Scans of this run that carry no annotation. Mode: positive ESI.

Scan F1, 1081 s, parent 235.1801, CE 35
        Mass    Abundance
      86.059        10000
      87.015          564

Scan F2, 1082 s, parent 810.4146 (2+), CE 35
        Mass    Abundance
     666.087         2605
     680.066         9048
     680.883         1153
     722.521         2455
     727.985          851
     736.325         9858
     736.971        10000
     787.817         1368
     788.517         1760
     793.219         1185
    1065.402         1351
    1164.507         3347
    1165.484         1812
    1221.467         1410

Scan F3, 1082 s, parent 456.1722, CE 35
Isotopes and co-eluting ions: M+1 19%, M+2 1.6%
        Mass    Abundance
     180.074        10000

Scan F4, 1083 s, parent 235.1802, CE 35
        Mass    Abundance
      86.067        10000
      87.080          486

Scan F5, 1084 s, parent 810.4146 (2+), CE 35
        Mass    Abundance
     666.039         1477
     680.025         5576
     681.005          797
     722.339          937
     723.141          709
     735.954          707
     736.567        10000
     737.426         1521
     787.829         1243
     788.615         1149
    1065.453          869
    1164.477         1919
    1165.447         1131
    1221.531         1140

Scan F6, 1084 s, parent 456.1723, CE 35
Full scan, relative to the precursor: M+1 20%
        Mass    Abundance
     180.084        10000

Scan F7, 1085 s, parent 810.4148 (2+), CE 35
        Mass    Abundance
     666.091         1313
     679.501          635
     680.112         4846
     681.068          657
     722.661         1292
     735.953          612
     736.599        10000
     737.440         1554
     788.056         1620
     793.627          606
    1065.450          862
    1164.437         2009
    1165.494         1155
    1221.408          781

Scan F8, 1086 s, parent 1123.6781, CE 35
        Mass    Abundance
     863.438          279
     994.591          664
    1037.603          449
    1065.526        10000
    1066.619          230
    1095.598          341
    1105.643         2242

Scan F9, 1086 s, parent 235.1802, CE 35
        Mass    Abundance
      86.012        10000
      87.125          500

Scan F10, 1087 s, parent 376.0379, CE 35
        Mass    Abundance
     307.925        10000
     308.976          416

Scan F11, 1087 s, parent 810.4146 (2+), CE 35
        Mass    Abundance
     665.815         1066
     666.585          795
     679.848         3228
     680.543         2561
     722.376          625
     723.040          750
     736.541        10000
     737.482         1791
     788.079         1650
     793.141          598
    1065.423          848
    1164.520         2010
    1165.589         1201
    1221.564         1008

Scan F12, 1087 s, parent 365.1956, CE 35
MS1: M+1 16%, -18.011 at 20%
        Mass    Abundance
     241.124          244
     255.193         1066
     271.210          282
     273.242         4900
     283.189         2480
     291.269          686
     301.109         7051
     303.117          811
     311.049          489
     319.064         2661
     320.904          663
     329.151         3164
     347.066        10000
     356.276         1819

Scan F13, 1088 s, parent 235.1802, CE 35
        Mass    Abundance
      86.043        10000
      87.096          544

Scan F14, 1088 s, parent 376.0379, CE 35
        Mass    Abundance
     307.926        10000
     308.990          702

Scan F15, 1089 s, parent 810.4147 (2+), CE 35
        Mass    Abundance
     666.141         2727
     679.781         5391
     680.497         5239
     722.714         2964
     736.272        10000
     737.004         9248
     787.828         1846
     788.599         1460
     793.480          941
    1065.402         1456
    1164.467         3533
    1165.519         1941
    1221.491         1180
    1222.506         1157

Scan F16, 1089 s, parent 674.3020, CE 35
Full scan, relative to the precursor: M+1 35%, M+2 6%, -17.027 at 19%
        Mass    Abundance
     267.194          840
     285.007         1755
     313.106         5381
     330.854         6357
     458.838         3992
     476.879         2146
     492.841         1707
     494.198         1207
     494.845        10000
     510.302         1281
     510.915         1710
     638.908          469
     656.080         2250
     656.913         2102

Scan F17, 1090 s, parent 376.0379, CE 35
        Mass    Abundance
     213.103          247
     307.953        10000
     309.027          598

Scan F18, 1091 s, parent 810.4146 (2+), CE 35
        Mass    Abundance
     666.062         1566
     680.039         5542
     681.030          809
     722.350          812
     723.220          850
     736.536        10000
     737.442         1562
     788.049         1689
     793.137          615
    1065.416         1006
    1164.453         2080
    1165.516         1077
    1221.492          904
    1222.510          585

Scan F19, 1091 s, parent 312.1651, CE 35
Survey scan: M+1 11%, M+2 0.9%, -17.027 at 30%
        Mass    Abundance
     177.109          826
     204.000         2161
     205.898         1526
     210.104         1182
     211.084         1233
     246.019         5723
     247.123         1063
     248.110         2732
     249.151          775
     269.906         3218
     284.104        10000
     292.141          659
     294.268          906
     294.905         1110

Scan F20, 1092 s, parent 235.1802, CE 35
        Mass    Abundance
      86.057        10000
      87.034          505

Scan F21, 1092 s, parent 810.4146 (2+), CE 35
        Mass    Abundance
     665.867         1417
     666.553         1375
     679.744         5659
     680.514         5210
     722.454         1676
     736.310        10000
     736.988         9941
     787.840         1930
     788.549         1589
     793.407         1758
    1065.439         1530
    1164.447         3679
    1165.526         2177
    1221.489         1458

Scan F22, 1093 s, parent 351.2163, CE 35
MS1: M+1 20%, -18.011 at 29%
        Mass    Abundance
     287.138          482
     305.115          634
     315.119          232
     333.032        10000

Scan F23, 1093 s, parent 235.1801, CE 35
        Mass    Abundance
      86.036        10000
      87.094          556

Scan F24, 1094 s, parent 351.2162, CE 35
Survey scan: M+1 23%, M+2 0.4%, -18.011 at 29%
        Mass    Abundance
     287.258          472
     305.193          648
     315.132          279
     333.048        10000

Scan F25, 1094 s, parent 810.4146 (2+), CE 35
        Mass    Abundance
     665.794         1139
     679.767         5508
     680.388         1313
     722.515         1776
     727.723          611
     736.285        10000
     736.914         3093
     787.935         2040
     801.673          921
     994.389          673
    1065.401         1283
    1164.459         2771
    1165.455          947
    1221.550         1466

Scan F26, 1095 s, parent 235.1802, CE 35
        Mass    Abundance
      86.022        10000
      87.060          531

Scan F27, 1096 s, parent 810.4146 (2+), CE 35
        Mass    Abundance
     666.036         1644
     679.803         3013
     680.513         2991
     722.575         1307
     736.564        10000
     737.463         1478
     787.902         1083
     788.578          981
    1065.380          844
    1066.423          460
    1164.497         1923
    1165.544         1273
    1221.453          794
    1222.508          577

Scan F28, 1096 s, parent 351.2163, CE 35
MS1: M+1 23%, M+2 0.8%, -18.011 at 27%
        Mass    Abundance
     287.215          476
     305.124          543
     315.211          258
     333.032        10000

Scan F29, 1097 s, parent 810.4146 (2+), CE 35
        Mass    Abundance
     665.813         1263
     666.657         1251
     680.011         7607
     680.949         1099
     722.355         1036
     723.084         1194
     736.333        10000
     737.045         6499
     787.842         1135
     788.518         1415
    1065.409         1246
    1164.504         2661
    1165.554         1592
    1221.499         1198

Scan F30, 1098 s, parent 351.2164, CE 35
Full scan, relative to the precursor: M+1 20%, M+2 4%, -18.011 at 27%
        Mass    Abundance
     287.181          457
     305.030          524
     315.059          294
     333.055        10000

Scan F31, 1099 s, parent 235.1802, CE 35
        Mass    Abundance
      86.025        10000
      87.126          611

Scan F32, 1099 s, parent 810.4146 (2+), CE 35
        Mass    Abundance
     666.131         2186
     680.008         7695
     680.981         1209
     722.574         1886
     736.394        10000
     737.036         7690
     787.878         1378
     788.548         1193
     793.500          949
    1065.429          978
    1164.475         2686
    1165.525         1843
    1221.489         1335
    1222.475          907

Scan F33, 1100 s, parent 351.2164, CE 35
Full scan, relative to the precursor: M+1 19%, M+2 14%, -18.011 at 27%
        Mass    Abundance
     287.187          505
     305.210          580
     315.126          309
     333.063        10000

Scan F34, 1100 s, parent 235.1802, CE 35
        Mass    Abundance
      86.045        10000
      87.031          449

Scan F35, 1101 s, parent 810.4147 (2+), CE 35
        Mass    Abundance
     666.103         1378
     680.020         4956
     680.922          642
     722.314          832
     723.177          856
     736.531        10000
     737.433         1414
     787.893          938
     788.532          955
     793.610          563
    1065.460          717
    1164.538         2002
    1165.476         1175
    1221.449          816

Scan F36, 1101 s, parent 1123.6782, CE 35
        Mass    Abundance
     863.490          261
     898.506          227
     994.506          728
    1037.561          431
    1065.572        10000
    1066.636          227
    1095.592          337
    1105.592         2393

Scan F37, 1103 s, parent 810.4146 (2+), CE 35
        Mass    Abundance
     666.083         2095
     679.801         4509
     680.510         4529
     722.638         2083
     736.368        10000
     737.124         6567
     788.047         2563
     793.092          958
    1065.405         1326
    1164.493         2976
    1165.466         1471
    1166.510          753
    1221.438         1265
    1222.517          731

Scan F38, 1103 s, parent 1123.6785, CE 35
        Mass    Abundance
     863.384          257
     994.545          750
    1037.580          409
    1065.595        10000
    1066.577          253
    1095.596          378
    1105.569         2496

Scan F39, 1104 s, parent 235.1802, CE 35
        Mass    Abundance
      86.061        10000
      87.041          541

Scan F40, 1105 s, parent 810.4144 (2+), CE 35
        Mass    Abundance
     665.872          826
     666.598          760
     679.857         3552
     680.529         2338
     722.375          778
     723.100          786
     736.569        10000
     737.482         1099
     788.133         1707
     793.238          653
    1065.418          880
    1164.476         1929
    1165.477         1103
    1221.490          800

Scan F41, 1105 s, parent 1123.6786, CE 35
        Mass    Abundance
     863.440          281
     994.483          809
    1037.631          441
    1061.651          206
    1065.549        10000
    1066.589          237
    1095.581          353
    1105.579         2480

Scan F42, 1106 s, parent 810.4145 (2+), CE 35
        Mass    Abundance
     666.127         1129
     680.058         4917
     681.082          870
     722.635         1241
     736.591        10000
     737.557         1172
     788.012         1757
     793.347          897
    1065.454          750
    1066.506          557
    1164.595         1572
    1165.519          998
    1221.484          811
    1222.521          591

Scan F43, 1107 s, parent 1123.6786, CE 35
        Mass    Abundance
     863.505          220
     994.538          726
    1037.489          476
    1065.585        10000
    1066.573          254
    1095.514          331
    1105.565         2510

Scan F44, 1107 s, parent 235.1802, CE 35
        Mass    Abundance
      86.010        10000
      87.146          478

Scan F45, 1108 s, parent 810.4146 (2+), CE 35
        Mass    Abundance
     666.151         1531
     680.074         5396
     681.000          552
     722.638         1345
     727.648          529
     736.526        10000
     737.431         1293
     788.036         1718
     793.565          711
    1065.453          901
    1164.408         2112
    1165.498         1210
    1221.501          908
    1222.479          615

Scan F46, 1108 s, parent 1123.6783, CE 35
        Mass    Abundance
     863.423          306
     994.488          862
    1037.522          471
    1065.549        10000
    1066.479          235
    1095.574          333
    1105.598         2467

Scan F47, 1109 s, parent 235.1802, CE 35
        Mass    Abundance
      86.032        10000
      87.042          505

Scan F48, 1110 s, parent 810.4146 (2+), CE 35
        Mass    Abundance
     665.827          620
     666.487          790
     679.793         2866
     680.499         2957
     722.579         1471
     736.594        10000
     737.409         1221
     787.737          870
     788.585         1061
    1065.516          979
    1164.424         1941
    1165.450         1154
    1221.486          771
    1222.453          595

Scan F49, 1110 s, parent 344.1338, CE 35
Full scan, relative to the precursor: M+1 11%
        Mass    Abundance
     119.052          291
     146.996         7378
     165.018        10000
     180.023         1058
     182.035          627
     276.030          573
     308.254          299
     308.942         1500
     326.100          876
     327.194          427

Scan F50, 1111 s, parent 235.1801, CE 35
        Mass    Abundance
      86.001        10000
      87.089          533

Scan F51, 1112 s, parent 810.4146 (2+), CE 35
        Mass    Abundance
     666.058         1542
     680.081         5396
     680.909          762
     722.350          851
     723.052          720
     736.545        10000
     737.450         1464
     787.865         1071
     788.583          860
     793.676          671
    1065.405          814
    1164.449         2019
    1165.483         1302
    1221.557          923

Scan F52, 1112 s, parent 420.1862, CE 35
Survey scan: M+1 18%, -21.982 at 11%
        Mass    Abundance
     133.034          703
     145.080         1339
     162.863         1214
     187.080          590
     205.014         1326
     216.906         1752
     240.865         1216
     252.898         1436
     258.967         3779
     270.272          644
     270.888         1685
     276.788         1488
     294.936        10000
     402.828          521

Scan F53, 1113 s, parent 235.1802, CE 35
        Mass    Abundance
      86.061        10000
      87.113          474

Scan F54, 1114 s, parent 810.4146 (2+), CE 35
        Mass    Abundance
     666.096         1572
     680.051         5654
     680.993          481
     722.624         1458
     727.705          465
     736.534        10000
     737.441         1654
     788.156         1399
     793.239          856
    1065.344          908
    1164.442         1987
    1165.530         1216
    1221.570          908
    1222.531          619

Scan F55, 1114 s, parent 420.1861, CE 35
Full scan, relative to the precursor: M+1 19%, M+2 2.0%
        Mass    Abundance
     133.054          569
     145.062         1134
     157.086          427
     162.916          977
     187.041          569
     205.062         1202
     217.096         1150
     235.042          474
     240.956         1047
     252.947         1421
     259.070         3618
     270.759         2124
     277.005         1445
     294.867        10000

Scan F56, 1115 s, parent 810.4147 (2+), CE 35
        Mass    Abundance
     665.839         1515
     666.635         1136
     680.052         7891
     681.067         1168
     722.678         2048
     728.104          772
     736.353        10000
     737.039         7725
     788.089         2474
     793.654         1009
    1065.362         1432
    1164.468         2979
    1165.496         1665
    1221.589         1459

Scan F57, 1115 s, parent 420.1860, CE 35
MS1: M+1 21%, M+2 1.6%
        Mass    Abundance
     133.087          592
     145.013          990
     162.922          899
     187.107          466
     205.062         1070
     216.902         1392
     222.791          623
     240.857         1251
     252.758         1783
     259.072         3188
     270.756         2268
     276.948         1727
     288.063          532
     294.898        10000

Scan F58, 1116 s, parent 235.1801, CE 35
        Mass    Abundance
      86.038        10000
      87.071          474

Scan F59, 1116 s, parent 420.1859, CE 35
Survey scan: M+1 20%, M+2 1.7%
        Mass    Abundance
     132.987          694
     145.005         1072
     162.947          998
     205.010         1176
     216.990         1100
     241.020          901
     252.910         1348
     258.870         4639
     270.249          632
     270.931         2188
     276.898         1573
     288.108          544
     294.329         1573
     294.929        10000

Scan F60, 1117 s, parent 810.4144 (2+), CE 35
        Mass    Abundance
     665.985         1578
     679.908         5425
     722.470         1533
     727.653          502
     735.884          540
     736.490        10000
     787.957         1750
     793.490          680
     801.356          352
     994.347          543
    1065.409         1097
    1164.463         2744
    1165.607          797
    1221.483         1360

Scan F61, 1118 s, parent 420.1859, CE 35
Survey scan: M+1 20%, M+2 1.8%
        Mass    Abundance
     132.987          734
     144.998         1129
     162.955          844
     187.152          514
     205.049         1263
     216.918         1205
     235.037          531
     241.076          814
     252.859         1548
     259.017         4092
     270.764         2368
     276.991         1312
     294.270         1350
     294.928        10000

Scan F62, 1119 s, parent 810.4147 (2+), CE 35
        Mass    Abundance
     665.779         1182
     679.916         5205
     722.542         1505
     736.397        10000
     787.961         1722
     792.778          332
     793.454          605
     802.016          396
     994.359          536
    1065.389         1016
    1164.452         2371
    1165.518          654
    1221.500         1096
    1222.503          341

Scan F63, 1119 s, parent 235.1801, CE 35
        Mass    Abundance
      86.002        10000
      87.059          542

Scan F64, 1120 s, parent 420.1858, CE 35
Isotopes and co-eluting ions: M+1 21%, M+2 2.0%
        Mass    Abundance
     132.971          539
     145.073          901
     163.032          583
     205.053         1201
     217.023         1011
     222.988          490
     234.981          471
     240.883         1182
     252.787         1373
     258.844         4045
     270.077          508
     270.949         2065
     277.023         1340
     294.849        10000

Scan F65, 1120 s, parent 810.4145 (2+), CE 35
        Mass    Abundance
     665.969         1805
     679.789         5396
     680.440         1544
     722.530         1682
     727.681          642
     736.269        10000
     736.899         2822
     787.763         1785
     793.478          717
     994.390          696
    1065.427         1348
    1164.482         3093
    1165.592          745
    1221.452         1517

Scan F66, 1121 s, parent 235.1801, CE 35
        Mass    Abundance
      86.053        10000
      87.051          461

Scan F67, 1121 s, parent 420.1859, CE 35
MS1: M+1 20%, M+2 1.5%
        Mass    Abundance
     133.022          613
     145.046         1116
     162.942         1112
     187.139          646
     205.091         1345
     216.893         1461
     222.876          551
     241.103          983
     252.882         1654
     258.998         3774
     270.825         2435
     276.849         1853
     288.058          639
     295.030        10000

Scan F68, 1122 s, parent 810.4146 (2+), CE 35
        Mass    Abundance
     666.020         1591
     679.728         3948
     680.400         1606
     722.510         1495
     736.488        10000
     787.870         1283
     792.924          546
     793.540          471
     801.745          671
     994.329          550
    1065.411         1018
    1164.496         2649
    1165.497          688
    1221.519         1075

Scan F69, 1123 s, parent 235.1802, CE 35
        Mass    Abundance
      86.073        10000
      87.030          555

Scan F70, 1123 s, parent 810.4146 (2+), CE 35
        Mass    Abundance
     665.862         1406
     666.630          781
     680.056         8228
     681.055         1039
     722.349         1244
     723.118         1077
     736.335        10000
     737.039         7163
     787.869         1545
     788.559         1083
    1065.396         1194
    1164.496         2778
    1165.490         1560
    1221.549         1191

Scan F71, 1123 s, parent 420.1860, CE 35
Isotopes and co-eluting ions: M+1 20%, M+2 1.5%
        Mass    Abundance
     133.042          519
     145.071         1171
     162.899          950
     187.006          505
     205.036         1099
     217.012         1390
     240.999          974
     252.900         1432
     258.255          635
     258.917         3748
     270.957         1677
     277.018         1752
     294.818        10000
     402.778          689

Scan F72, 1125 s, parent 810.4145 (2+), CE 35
        Mass    Abundance
     666.208         1606
     679.863         3489
     680.604         2578
     722.330          685
     722.964          868
     736.555        10000
     737.472         1633
     788.102         1619
     793.112          650
    1065.401         1066
    1164.427         2052
    1165.456          976
    1221.480          900
    1222.503          545

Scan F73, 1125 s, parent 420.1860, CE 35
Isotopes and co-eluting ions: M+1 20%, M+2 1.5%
        Mass    Abundance
     133.101          569
     144.963         1306
     162.881         1082
     187.077          596
     205.101         1362
     216.957         1381
     241.043          997
     252.295          612
     252.919         1285
     258.831         4954
     270.191          655
     270.868         1796
     277.046         1500
     294.851        10000

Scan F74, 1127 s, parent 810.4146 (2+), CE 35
        Mass    Abundance
     665.839         1396
     666.531         1110
     680.008         7783
     680.980         1332
     723.083         1262
     736.332        10000
     737.074         8208
     787.866         1659
     788.633         1561
     793.075         1165
    1065.463         1198
    1164.476         3372
    1165.455         1960
    1221.465         1348

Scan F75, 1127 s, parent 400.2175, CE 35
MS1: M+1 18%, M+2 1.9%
        Mass    Abundance
     133.052          373
     144.891          458
     162.906         1637
     217.107          432
     220.083          331
     238.901          696
     241.025          900
     250.875         3921
     258.236          402
     258.892         3203
     276.880         1104
     294.835        10000
     382.256         1420
     382.926         1068

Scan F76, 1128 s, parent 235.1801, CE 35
        Mass    Abundance
      86.042        10000
      87.137          504

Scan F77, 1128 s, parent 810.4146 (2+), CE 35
        Mass    Abundance
     665.808          775
     666.476          831
     679.996         5356
     680.973          804
     722.363          699
     723.130          943
     736.527        10000
     737.425         1287
     788.060         1790
     793.170          685
    1065.459          807
    1164.512         1974
    1165.549         1039
    1221.471          775

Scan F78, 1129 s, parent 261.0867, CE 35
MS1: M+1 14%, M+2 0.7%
        Mass    Abundance
     145.110         2297
     188.053         6514
     200.055          401
     216.972        10000

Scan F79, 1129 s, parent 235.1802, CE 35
        Mass    Abundance
      86.058        10000
      87.081          509

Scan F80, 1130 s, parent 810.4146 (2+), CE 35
        Mass    Abundance
     665.912         1527
     666.618         1014
     679.794         4956
     680.502         4404
     723.087         1119
     736.371        10000
     737.012         6880
     787.710         1404
     788.567         1367
     793.550         1205
    1065.412         1188
    1164.503         2688
    1165.465         1595
    1221.499         1204

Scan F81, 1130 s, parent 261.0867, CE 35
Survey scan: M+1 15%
        Mass    Abundance
     145.080         2426
     188.075         7017
     200.135          316
     217.003        10000

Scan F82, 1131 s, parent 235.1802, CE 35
        Mass    Abundance
      86.057        10000
      87.111          557

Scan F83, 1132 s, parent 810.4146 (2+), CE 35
        Mass    Abundance
     666.092         1145
     679.819         2783
     680.478         2632
     722.288          643
     723.114          901
     736.029          881
     736.838        10000
     788.078         1345
     793.912          506
    1065.459          644
    1066.396          458
    1164.512         1716
    1165.453         1088
    1221.510          877

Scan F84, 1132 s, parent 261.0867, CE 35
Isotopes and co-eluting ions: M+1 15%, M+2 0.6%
        Mass    Abundance
     145.071         2380
     188.058         6519
     200.153          411
     216.982        10000

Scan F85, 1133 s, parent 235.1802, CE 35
        Mass    Abundance
      86.014        10000
      87.075          439

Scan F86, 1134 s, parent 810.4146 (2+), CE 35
        Mass    Abundance
     666.058         1882
     680.028         8125
     680.940         1047
     722.464         1192
     723.206          720
     736.379        10000
     737.034         6958
     788.096         2671
     793.560          909
    1065.373         1226
    1164.503         2410
    1165.542         1705
    1221.467         1210
    1222.512          825

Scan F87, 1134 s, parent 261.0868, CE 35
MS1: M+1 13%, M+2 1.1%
        Mass    Abundance
     145.006         2159
     188.026         7183
     200.123          330
     216.959        10000

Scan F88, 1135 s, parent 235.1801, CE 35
        Mass    Abundance
      86.034        10000
      87.127          525

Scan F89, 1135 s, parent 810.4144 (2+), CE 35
        Mass    Abundance
     666.056         2598
     680.043         8159
     680.992          852
     722.732         2179
     727.694          752
     736.353        10000
     737.050         6875
     788.106         2382
     793.364          937
    1065.395         1196
    1164.478         2776
    1165.465         1598
    1221.496         1431
    1222.551          878

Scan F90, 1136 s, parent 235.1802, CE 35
        Mass    Abundance
      86.041        10000
      87.070          512

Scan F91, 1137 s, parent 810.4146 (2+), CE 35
        Mass    Abundance
     666.091         1499
     679.819         3462
     680.546         2273
     722.623         1281
     736.514        10000
     737.402         1292
     787.859          703
     788.497         1048
     793.131          744
    1065.454          854
    1164.479         1844
    1165.488         1232
    1221.473          837
    1222.534          590

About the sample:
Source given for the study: Cucurbita maxima
Instrument: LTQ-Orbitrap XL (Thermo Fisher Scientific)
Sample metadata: treatment: raw; tissue: fruit; organism: Cucurbita maxima; isolate: KDRI2022_SE67_CM0001
Dataset: LC-MS analysis of boiled squash
